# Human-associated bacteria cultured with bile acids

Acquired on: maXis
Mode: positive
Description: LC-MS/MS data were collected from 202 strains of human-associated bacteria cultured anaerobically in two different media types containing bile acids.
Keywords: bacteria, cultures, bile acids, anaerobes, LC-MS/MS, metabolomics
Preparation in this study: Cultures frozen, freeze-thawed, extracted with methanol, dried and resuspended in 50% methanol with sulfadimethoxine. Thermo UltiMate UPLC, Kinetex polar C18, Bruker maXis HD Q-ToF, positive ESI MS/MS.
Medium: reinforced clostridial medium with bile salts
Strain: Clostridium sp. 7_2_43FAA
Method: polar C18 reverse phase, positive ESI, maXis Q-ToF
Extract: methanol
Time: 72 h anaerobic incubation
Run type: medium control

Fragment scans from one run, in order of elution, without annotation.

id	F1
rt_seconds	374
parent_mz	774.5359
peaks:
[128.959,64], [135.044,69], [141.069,69], [200.952,79], [226.950,163], [256.962,62], [268.936,64], [276.924,62], [306.887,92], [313.998,109]
[331.163,54], [336.929,62], [346.863,54], [362.926,89], [364.251,59], [368.905,54], [385.221,76], [436.209,92], [436.901,57], [437.191,1000]
[438.201,182], [469.789,55], [474.839,59], [492.863,54], [583.883,54], [644.813,84], [645.514,64], [728.839,81]

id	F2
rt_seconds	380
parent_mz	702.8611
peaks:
[90.975,139], [158.958,114], [194.936,64], [200.952,60], [226.952,1000], [242.937,58], [362.869,60], [362.921,60], [365.030,66], [366.273,70]
[366.940,74], [370.881,64], [400.918,72], [420.902,72], [431.388,78], [432.963,58], [453.003,92], [472.895,84], [485.257,90], [491.986,82]
[526.299,90], [572.481,62], [585.182,66], [615.943,60], [616.158,68], [617.701,70], [688.863,78], [700.573,84]

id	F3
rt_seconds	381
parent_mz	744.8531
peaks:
[145.023,90], [158.963,98], [172.033,75], [200.954,1000], [220.972,67], [226.951,330], [245.076,75], [260.927,109], [296.906,71], [301.205,67]
[306.914,65], [310.928,140], [336.851,73], [336.906,71], [336.931,173], [344.968,77], [346.851,67], [361.144,75], [404.914,115], [424.931,109]
[432.874,67], [435.315,77], [438.867,88], [464.869,67], [472.902,63], [557.406,61], [557.781,73], [588.163,104]

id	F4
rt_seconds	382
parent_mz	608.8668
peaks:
[82.946,67], [90.975,159], [169.083,85], [174.956,83], [180.955,83], [184.070,99], [200.953,1000], [222.081,104], [226.950,282], [235.007,79]
[238.949,90], [246.955,85], [268.936,79], [281.055,176], [285.024,81], [299.067,226], [304.922,109], [310.836,85], [336.926,252], [344.900,83]
[355.073,298], [356.079,155], [357.093,99], [393.246,104], [401.985,76], [444.698,122], [532.166,74], [541.058,83]

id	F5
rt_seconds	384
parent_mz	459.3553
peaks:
[85.029,54], [85.065,54], [90.975,74], [137.051,43], [146.952,51], [164.940,86], [165.053,83], [190.926,57], [196.200,49], [238.105,46]
[283.257,37], [300.123,54], [312.301,69], [322.863,62], [323.263,57], [389.254,40], [391.230,54], [404.318,63], [415.279,48], [435.240,86]
[457.164,62], [457.282,99], [459.356,1000]

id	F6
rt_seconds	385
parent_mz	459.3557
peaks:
[140.066,104], [156.987,66], [164.938,99], [182.942,109], [184.896,122], [184.979,84], [194.934,104], [211.030,115], [211.091,94], [252.871,97]
[282.871,74], [311.302,122], [327.160,115], [329.760,102], [391.138,94], [401.312,104], [459.354,1000]

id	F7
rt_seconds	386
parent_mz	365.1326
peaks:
[90.977,1000], [158.964,224], [184.884,81], [185.889,90], [201.107,94], [202.899,83], [226.950,161], [229.854,108], [249.026,47]

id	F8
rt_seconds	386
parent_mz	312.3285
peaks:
[88.066,91], [90.977,78], [96.089,85], [97.099,74], [102.088,69], [125.095,56], [133.065,78], [135.118,98], [186.135,116], [194.094,83]
[256.264,83], [267.139,83], [310.186,85], [312.326,1000]

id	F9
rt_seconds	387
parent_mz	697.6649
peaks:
[90.983,85], [135.004,85], [158.959,111], [170.987,48], [174.951,57], [216.944,71], [226.953,301], [260.912,59], [282.931,61], [284.928,73]
[290.998,52], [315.205,90], [356.230,59], [357.181,48], [360.325,1000], [361.329,261], [365.136,66], [446.903,57], [462.235,54], [491.034,59]
[518.971,55], [520.875,59], [557.073,55], [565.425,55], [586.974,59], [616.970,64], [658.234,57], [695.926,50]

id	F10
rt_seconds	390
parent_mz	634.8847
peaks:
[117.087,84], [134.057,77], [158.962,378], [161.123,82], [172.118,98], [185.162,93], [200.959,166], [226.878,121], [226.951,1000], [227.959,89]
[230.971,86], [292.964,77], [294.940,84], [296.256,161], [297.042,75], [301.138,461], [306.140,93], [310.924,91], [346.079,93], [362.854,147]
[362.926,82], [421.228,82], [430.909,82], [477.219,89], [500.146,98], [578.856,77], [615.161,91], [632.112,124]

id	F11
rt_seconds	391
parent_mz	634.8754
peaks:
[90.973,82], [158.961,170], [200.949,72], [226.952,1000], [227.946,63], [263.209,60], [268.913,57], [272.961,53], [294.862,77], [295.154,103]
[296.249,91], [300.363,57], [301.130,77], [302.218,60], [311.301,57], [360.918,65], [362.854,125], [362.930,53], [382.995,60], [430.912,68]
[432.915,65], [437.195,67], [462.884,53], [519.031,73], [521.268,77], [547.370,65], [632.126,73], [633.159,65]

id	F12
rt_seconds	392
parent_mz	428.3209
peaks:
[90.976,1000], [147.113,89], [158.964,964], [184.893,60], [226.946,227], [229.236,51], [238.174,49], [287.015,42], [292.920,105], [313.201,36]
[324.324,152], [332.160,47], [360.320,45]

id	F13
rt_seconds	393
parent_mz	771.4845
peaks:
[90.977,94], [128.953,77], [156.987,77], [158.962,267], [198.954,79], [210.053,150], [218.922,107], [226.950,906], [232.910,88], [253.200,94]
[294.940,171], [308.250,85], [310.930,167], [320.861,132], [326.906,100], [329.207,96], [336.919,85], [357.282,98], [362.847,98], [362.928,184]
[378.904,103], [430.844,137], [433.253,85], [437.198,996], [504.877,109], [566.810,152], [612.154,92], [771.486,1000]

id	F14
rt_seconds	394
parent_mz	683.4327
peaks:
[102.129,60], [158.968,51], [159.962,54], [200.956,149], [226.881,48], [226.950,72], [252.879,109], [253.873,49], [281.236,88], [284.816,72]
[316.178,54], [360.022,52], [365.165,55], [394.903,72], [412.783,49], [414.785,81], [419.219,49], [431.862,81], [434.820,58], [474.286,49]
[485.926,72], [536.355,58], [550.998,64], [606.260,66], [613.365,89], [679.484,58], [680.475,107], [683.438,1000]

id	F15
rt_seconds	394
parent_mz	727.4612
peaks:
[104.993,91], [137.055,97], [158.970,91], [200.954,264], [216.922,88], [217.081,86], [226.947,139], [239.883,91], [252.877,237], [290.855,102]
[317.911,84], [320.861,350], [323.142,84], [336.924,88], [355.341,86], [377.246,125], [389.201,93], [390.881,100], [399.239,81], [410.793,77]
[455.209,86], [524.802,100], [615.145,139], [638.134,93], [679.034,97], [685.431,237], [690.978,135], [727.464,1000]

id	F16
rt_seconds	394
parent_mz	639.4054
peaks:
[127.033,97], [174.953,179], [184.894,82], [189.086,97], [200.949,100], [226.952,190], [228.959,82], [244.982,77], [256.960,74], [274.271,108]
[282.956,92], [295.866,82], [301.148,103], [337.008,79], [360.333,90], [414.780,110], [437.197,92], [439.123,103], [441.203,105], [505.229,97]
[520.313,77], [569.342,82], [603.403,79], [604.410,108], [619.172,82], [636.446,110], [637.372,105], [639.411,1000]

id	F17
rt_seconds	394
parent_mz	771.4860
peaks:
[95.088,105], [140.958,132], [158.965,233], [184.889,72], [197.087,93], [200.951,195], [216.923,76], [226.950,1000], [303.895,68], [320.905,95]
[322.928,84], [325.166,70], [337.017,72], [365.137,72], [388.851,68], [394.775,68], [430.921,109], [431.392,86], [432.922,78], [437.192,405]
[438.167,95], [462.885,68], [488.889,80], [498.819,68], [503.172,68], [556.882,70], [763.953,95], [771.487,375]

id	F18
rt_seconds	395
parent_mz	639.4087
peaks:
[121.105,80], [128.952,62], [158.964,217], [171.064,141], [184.102,65], [200.951,127], [226.947,54], [263.162,109], [294.865,74], [300.163,83]
[347.174,62], [361.329,56], [404.917,51], [416.965,49], [430.833,58], [481.444,45], [510.230,47], [580.430,98], [634.048,51], [636.128,69]
[639.414,1000]

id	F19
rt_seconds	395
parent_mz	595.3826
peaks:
[83.084,45], [155.063,49], [158.963,149], [226.948,35], [239.096,40], [252.876,169], [253.875,83], [267.015,39], [268.828,77], [280.929,43]
[311.304,40], [312.329,46], [321.130,34], [321.890,54], [326.847,35], [372.230,46], [374.907,35], [401.982,40], [414.789,50], [415.785,38]
[467.182,41], [479.194,41], [517.039,39], [529.381,61], [549.368,40], [592.310,40], [592.347,45], [595.379,1000]

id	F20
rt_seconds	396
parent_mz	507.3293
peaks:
[122.034,89], [139.151,61], [184.894,124], [185.890,72], [197.950,44], [223.097,58], [229.237,60], [252.873,77], [256.246,61], [304.978,56]
[305.860,51], [307.145,63], [307.261,47], [321.241,68], [381.155,63], [381.194,56], [411.095,53], [437.198,175], [437.269,39], [443.313,58]
[503.361,40], [504.338,51], [505.212,68], [505.275,65], [505.359,67], [507.324,1000]

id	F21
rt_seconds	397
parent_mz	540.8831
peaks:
[102.092,41], [109.098,44], [130.161,35], [131.067,34], [188.958,38], [198.048,35], [200.952,1000], [201.960,49], [224.978,29], [226.876,30]
[226.957,55], [238.928,32], [256.263,131], [284.293,52], [292.865,38], [294.013,31], [294.863,40], [303.016,41], [307.162,30], [311.304,29]
[312.308,34], [342.799,34], [351.184,49], [468.797,30], [470.120,32], [509.261,36], [537.624,41], [538.401,42]

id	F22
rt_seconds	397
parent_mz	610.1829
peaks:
[91.057,280], [167.054,65], [200.952,704], [221.082,203], [225.039,142], [239.095,155], [240.091,65], [241.095,70], [266.996,217], [281.051,297]
[285.008,442], [286.007,91], [299.063,618], [301.060,105], [303.021,106], [304.024,82], [336.925,229], [339.036,66], [344.980,94], [355.069,1000]
[356.075,279], [357.065,345], [358.067,104], [397.441,61], [400.980,70], [418.990,162], [419.996,102], [607.893,62]

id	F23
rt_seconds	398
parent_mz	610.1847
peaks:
[91.057,66], [147.063,114], [149.044,351], [158.967,72], [167.053,156], [168.056,83], [200.953,1000], [207.035,81], [221.083,250], [239.094,475]
[240.091,76], [266.999,240], [281.052,153], [285.010,454], [286.010,125], [286.989,59], [299.063,319], [300.056,139], [301.058,124], [344.974,98]
[355.068,984], [356.069,585], [357.071,177], [400.985,166], [401.985,70], [416.037,73], [418.995,97], [419.991,59]

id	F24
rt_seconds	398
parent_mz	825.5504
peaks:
[90.977,72], [164.006,56], [200.951,62], [216.920,142], [226.950,83], [227.179,61], [267.169,53], [310.939,96], [336.921,91], [349.994,65]
[352.920,199], [370.893,54], [374.825,57], [375.218,72], [378.241,56], [395.781,53], [413.233,94], [420.900,53], [462.806,59], [472.911,78]
[487.216,65], [488.901,88], [489.782,67], [548.848,88], [754.423,57], [813.101,69], [822.565,72], [825.557,1000]

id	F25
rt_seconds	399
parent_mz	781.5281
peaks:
[90.976,96], [116.080,43], [161.134,50], [174.953,150], [200.951,104], [226.949,158], [242.943,80], [264.931,43], [306.922,54], [310.928,130]
[314.907,48], [322.886,36], [346.240,34], [352.175,35], [374.898,34], [376.935,34], [378.906,82], [397.020,45], [398.827,30], [441.329,65]
[446.902,34], [515.736,42], [529.970,34], [552.204,36], [679.148,37], [686.105,56], [719.474,45], [781.526,1000]

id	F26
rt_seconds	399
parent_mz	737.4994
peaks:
[86.098,33], [128.955,33], [158.962,30], [174.952,27], [184.071,59], [200.950,63], [202.952,23], [217.022,37], [226.952,85], [264.919,69]
[322.822,24], [336.922,24], [348.841,47], [352.830,31], [381.116,30], [388.429,31], [388.862,24], [395.897,43], [396.790,33], [421.929,32]
[437.266,39], [453.961,25], [464.974,24], [467.415,37], [572.876,46], [680.514,34], [707.359,26], [737.501,1000]

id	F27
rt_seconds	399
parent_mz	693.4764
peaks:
[82.942,35], [158.964,47], [160.968,38], [200.956,39], [209.111,54], [216.924,69], [226.955,224], [268.950,62], [277.104,36], [285.012,31]
[288.154,95], [294.945,46], [327.149,41], [336.930,60], [345.233,39], [346.793,33], [354.268,32], [360.326,69], [361.337,43], [375.140,32]
[391.238,32], [395.275,33], [554.379,35], [555.997,42], [560.370,42], [690.411,31], [691.471,40], [693.473,1000]

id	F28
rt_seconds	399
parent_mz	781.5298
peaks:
[158.964,172], [174.950,141], [184.071,75], [200.950,165], [226.949,388], [234.909,104], [268.941,87], [269.129,82], [310.929,301], [370.888,113]
[377.243,89], [378.151,80], [404.916,104], [446.895,174], [453.311,80], [454.187,78], [469.068,87], [507.991,82], [543.858,82], [608.797,75]
[630.816,87], [650.891,132], [662.594,78], [692.596,75], [712.972,87], [778.448,101], [779.508,96], [781.525,1000]

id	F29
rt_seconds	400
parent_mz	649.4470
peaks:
[90.975,77], [102.126,61], [109.028,60], [109.103,44], [124.980,105], [128.955,72], [132.986,60], [158.979,46], [183.012,58], [196.172,65]
[200.953,130], [224.950,63], [226.950,58], [232.092,53], [275.178,56], [291.975,51], [311.001,104], [311.930,42], [312.328,77], [315.201,89]
[317.170,58], [328.976,75], [375.989,53], [377.252,111], [395.277,49], [579.391,49], [647.486,42], [649.448,1000]

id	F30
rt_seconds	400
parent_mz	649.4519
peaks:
[90.978,33], [128.953,38], [132.989,54], [161.018,38], [174.951,156], [184.888,78], [190.938,61], [216.942,35], [226.957,88], [227.957,31]
[242.968,40], [253.877,35], [267.103,37], [282.106,32], [299.062,32], [310.836,31], [310.935,42], [312.265,56], [333.917,35], [344.220,35]
[349.282,44], [379.255,102], [386.873,31], [479.198,36], [507.191,46], [518.147,34], [549.705,55], [649.454,1000]

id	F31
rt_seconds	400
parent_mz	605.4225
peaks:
[81.069,55], [97.961,52], [132.991,54], [144.933,63], [167.060,62], [174.953,69], [185.077,79], [200.951,987], [201.961,58], [207.028,101]
[225.042,55], [239.096,82], [252.881,59], [267.007,59], [267.300,77], [285.008,256], [299.063,249], [303.018,61], [326.954,62], [336.928,117]
[343.216,62], [355.066,206], [362.248,65], [381.276,58], [400.984,110], [415.035,213], [418.989,52], [605.422,1000]

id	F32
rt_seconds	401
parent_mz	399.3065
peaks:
[107.085,48], [127.137,60], [128.956,163], [192.990,50], [237.137,46], [287.132,88], [329.130,86], [329.250,64], [353.211,52], [396.425,50]
[399.309,1000]

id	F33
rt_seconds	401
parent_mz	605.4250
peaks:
[128.953,91], [147.064,151], [149.045,167], [174.956,57], [195.038,52], [200.919,53], [200.952,1000], [221.085,78], [225.201,65], [239.101,157]
[264.937,81], [267.005,167], [268.990,50], [281.030,54], [285.005,261], [291.118,52], [299.061,211], [332.914,79], [336.924,104], [346.257,55]
[352.837,52], [355.068,287], [359.032,58], [400.983,71], [415.033,62], [503.268,50], [603.417,69], [605.427,712]

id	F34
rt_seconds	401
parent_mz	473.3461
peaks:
[133.982,42], [158.964,98], [173.018,48], [184.889,90], [200.952,315], [213.048,46], [226.948,30], [264.270,35], [284.268,22], [399.140,25]
[471.332,25], [471.368,35], [473.342,1000]

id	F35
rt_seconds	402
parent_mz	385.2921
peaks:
[87.023,40], [90.984,76], [96.996,65], [107.085,54], [182.895,48], [184.889,138], [268.945,63], [303.268,57], [318.990,41], [383.202,33]
[385.292,1000]

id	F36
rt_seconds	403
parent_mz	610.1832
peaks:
[91.056,126], [147.066,84], [149.044,301], [167.053,158], [200.951,595], [221.083,237], [225.044,93], [239.093,344], [240.095,93], [241.092,110]
[266.996,266], [281.049,178], [282.051,66], [285.008,465], [286.011,147], [299.059,353], [303.028,74], [344.974,161], [355.069,1000], [356.069,339]
[357.067,287], [400.988,132], [402.971,62], [415.034,117], [416.043,72], [418.999,116], [419.997,60], [420.998,63]

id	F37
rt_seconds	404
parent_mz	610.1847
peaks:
[147.065,117], [149.044,153], [150.044,65], [167.056,92], [200.952,697], [221.085,229], [222.086,78], [239.095,378], [240.091,62], [267.000,164]
[267.998,75], [281.052,158], [282.053,54], [285.010,407], [286.008,77], [287.009,72], [299.062,351], [300.064,123], [301.059,88], [304.020,59]
[344.982,104], [355.069,1000], [356.069,317], [357.066,151], [400.983,151], [401.984,105], [415.038,58], [418.993,138]

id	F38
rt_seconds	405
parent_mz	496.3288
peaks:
[90.977,364], [125.096,53], [156.989,70], [158.964,1000], [177.091,43], [195.986,50], [212.231,34], [226.949,794], [240.243,52], [245.280,62]
[251.126,34], [270.135,39], [312.832,56], [315.139,56], [325.810,49], [343.221,36], [359.089,55], [361.140,69], [427.212,30], [434.355,37]
[437.258,33], [448.794,46], [453.200,52], [481.317,43], [493.235,119], [493.463,29], [494.579,89], [496.329,221]

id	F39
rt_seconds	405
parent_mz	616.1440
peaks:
[90.976,267], [147.069,196], [148.064,179], [149.043,179], [151.043,198], [167.053,171], [223.078,201], [240.092,201], [241.092,292], [242.093,229]
[242.943,154], [285.008,212], [288.003,281], [301.054,537], [303.054,223], [305.015,281], [347.969,146], [348.973,157], [357.066,950], [358.068,970]
[359.067,201], [403.977,152], [417.038,196], [540.005,273], [557.170,259], [558.162,157], [612.896,157], [616.144,1000]

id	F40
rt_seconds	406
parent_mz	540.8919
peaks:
[97.064,37], [128.949,42], [132.987,77], [158.962,62], [180.898,40], [184.887,64], [186.993,43], [200.952,1000], [226.882,61], [232.134,36]
[252.966,36], [256.263,149], [257.267,70], [264.271,37], [274.283,50], [283.261,73], [284.116,45], [284.296,152], [285.289,41], [310.084,36]
[311.299,221], [336.978,64], [343.130,38], [356.368,51], [407.244,38], [457.372,37], [467.321,38], [538.605,39]

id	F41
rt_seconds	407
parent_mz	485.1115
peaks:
[80.947,292], [90.973,128], [128.956,140], [184.898,157], [213.145,58], [216.926,73], [217.075,114], [226.872,90], [226.959,149], [228.232,120]
[229.232,99], [241.939,134], [256.263,96], [271.974,67], [274.283,117], [278.164,85], [283.269,236], [353.201,76], [363.242,99], [373.141,79]
[429.298,73], [438.257,93], [441.295,105], [457.328,102], [483.463,169], [485.108,1000]

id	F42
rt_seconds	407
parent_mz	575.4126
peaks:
[90.975,138], [128.952,82], [131.061,43], [164.025,51], [164.915,62], [174.955,63], [195.003,57], [200.949,171], [209.063,67], [236.156,67]
[256.271,60], [285.268,81], [299.064,76], [310.935,51], [333.170,46], [346.797,87], [365.155,54], [372.175,63], [414.776,51], [417.202,51]
[427.348,76], [446.902,49], [464.407,52], [508.266,70], [509.267,46], [541.314,55], [573.279,51], [575.415,1000]

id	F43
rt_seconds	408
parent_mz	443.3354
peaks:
[128.955,54], [149.093,48], [158.967,40], [190.089,39], [225.038,49], [261.130,49], [307.015,44], [343.222,56], [373.277,31], [377.258,27]
[440.488,26], [443.333,1000]

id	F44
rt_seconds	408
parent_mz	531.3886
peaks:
[90.976,62], [121.099,64], [130.952,84], [158.967,98], [175.107,80], [184.885,39], [197.979,50], [217.104,77], [226.957,89], [242.253,41]
[256.267,86], [283.261,918], [284.267,241], [311.301,112], [330.168,80], [345.189,52], [352.813,89], [374.852,64], [430.835,66], [474.305,71]
[475.224,39], [528.493,205], [529.502,37], [531.385,1000]

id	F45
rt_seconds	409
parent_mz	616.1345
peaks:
[75.044,87], [128.953,82], [167.053,117], [169.052,138], [200.961,73], [224.075,107], [239.094,215], [240.098,149], [268.996,102], [284.057,72]
[285.011,137], [286.022,129], [300.066,144], [301.063,79], [302.059,147], [305.012,136], [356.070,305], [357.066,327], [358.069,75], [359.066,80]
[404.981,95], [417.031,75], [418.018,72], [421.998,126], [492.073,89], [558.167,136], [614.185,85], [616.142,1000]

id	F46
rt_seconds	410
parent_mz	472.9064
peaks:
[80.947,84], [90.976,239], [134.999,101], [158.968,148], [164.933,66], [200.952,1000], [226.952,87], [234.030,77], [329.172,47], [336.103,122]
[336.931,89], [415.309,61], [454.340,101], [471.276,96]

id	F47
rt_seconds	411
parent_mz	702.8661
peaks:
[90.975,108], [106.968,29], [140.070,28], [158.963,175], [159.968,24], [184.075,53], [184.888,31], [190.923,21], [193.080,31], [198.955,36]
[200.956,23], [216.939,24], [224.884,24], [226.800,39], [226.951,1000], [227.956,73], [294.933,86], [352.913,25], [362.850,43], [362.924,127]
[363.926,28], [374.915,24], [387.223,23], [430.919,35], [451.198,24], [639.307,32], [662.496,25], [700.449,32]

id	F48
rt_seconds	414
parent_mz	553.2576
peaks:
[80.947,23], [81.067,30], [83.059,26], [128.951,24], [157.082,25], [165.137,33], [210.053,45], [216.929,30], [226.950,45], [238.129,24]
[284.809,30], [298.335,25], [311.289,39], [313.196,24], [337.154,24], [373.979,27], [407.234,26], [419.187,32], [420.181,35], [437.260,24]
[438.266,33], [483.987,24], [485.130,28], [550.501,41], [550.627,265], [551.267,26], [551.637,99], [553.258,1000]

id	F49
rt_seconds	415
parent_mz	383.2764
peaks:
[111.079,71], [158.001,89], [237.080,74], [244.983,54], [251.008,65], [267.124,74], [277.248,65], [324.327,58], [381.270,65], [383.276,1000]

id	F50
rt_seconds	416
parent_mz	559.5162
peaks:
[82.946,46], [90.978,43], [128.953,55], [152.001,37], [158.962,58], [184.890,95], [189.051,45], [200.950,36], [216.925,52], [216.944,79]
[220.138,41], [226.956,60], [227.954,36], [250.180,36], [252.879,48], [256.262,76], [284.258,36], [286.815,47], [291.200,48], [294.146,37]
[311.299,37], [357.144,113], [358.150,37], [405.207,47], [456.224,37], [495.382,45], [526.343,52], [559.515,1000]

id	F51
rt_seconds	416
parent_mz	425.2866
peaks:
[80.945,201], [81.069,207], [105.067,207], [142.969,274], [147.042,190], [152.141,168], [171.010,268], [189.019,307], [191.067,184], [199.189,291]
[207.170,224], [218.920,156], [223.931,212], [230.118,201], [255.087,162], [257.106,162], [288.144,168], [292.900,229], [301.147,452], [315.124,648]
[333.208,201], [357.146,609], [358.148,575], [377.238,212], [378.238,190], [395.291,162], [422.348,335], [425.292,1000]
